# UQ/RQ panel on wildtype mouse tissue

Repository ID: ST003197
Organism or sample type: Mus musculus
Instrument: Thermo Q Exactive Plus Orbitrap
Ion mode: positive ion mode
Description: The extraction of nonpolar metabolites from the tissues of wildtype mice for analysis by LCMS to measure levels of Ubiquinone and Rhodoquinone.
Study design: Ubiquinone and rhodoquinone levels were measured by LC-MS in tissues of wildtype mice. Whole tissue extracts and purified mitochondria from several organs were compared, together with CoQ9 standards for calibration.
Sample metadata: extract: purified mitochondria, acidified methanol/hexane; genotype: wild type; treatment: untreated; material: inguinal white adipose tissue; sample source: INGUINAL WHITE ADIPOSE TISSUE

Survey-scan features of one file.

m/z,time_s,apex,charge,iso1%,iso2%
781.681,302,3.4e4,-,-,-
958.711,302,3.3e4,-,-,-
762.560,302,3.3e4,-,-,-
974.779,302,2.2e4,-,-,-
990.799,302,2.2e4,-,-,-
676.634,302,2.1e4,-,-,-
756.663,302,1.9e4,-,-,-
660.606,302,1.8e4,-,-,-
760.578,302,1.8e4,-,-,-
659.606,302,1.7e4,-,-,-
743.652,302,1.5e4,-,-,-
721.495,302,1.3e4,-,-,-
959.704,302,7.3e4,-,-,-
752.518,302,5.3e4,-,-,-
666.463,302,4.1e4,-,-,-
655.518,302,4.1e4,-,-,-
778.705,302,2.6e4,-,-,-
980.788,302,2.5e4,2,161,-
669.607,302,1.8e4,-,-,-
690.635,302,1.7e4,-,-,-
984.272,302,1.5e4,-,-,-
659.615,302,1.3e4,-,-,-
715.522,303,7.1e4,-,-,-
741.526,303,6.3e4,1,64,-
725.562,303,5.3e4,-,-,-
726.586,303,3.3e4,-,-,-
834.223,303,2.5e4,1,77,-
783.686,303,2.5e4,-,-,-
734.694,303,2.2e4,-,-,-
670.615,304,6.6e4,1,59,15
953.706,304,6.0e4,-,-,-
700.559,304,3.8e4,-,-,-
732.680,304,3.8e4,1,49,-
785.646,304,3.3e4,-,-,-
706.677,304,3.0e4,-,-,-
635.463,304,2.7e4,-,-,-
667.523,304,2.6e4,-,-,-
855.179,304,2.0e4,-,-,-
628.499,304,5.0e4,-,-,-
970.765,304,5.0e4,-,-,-
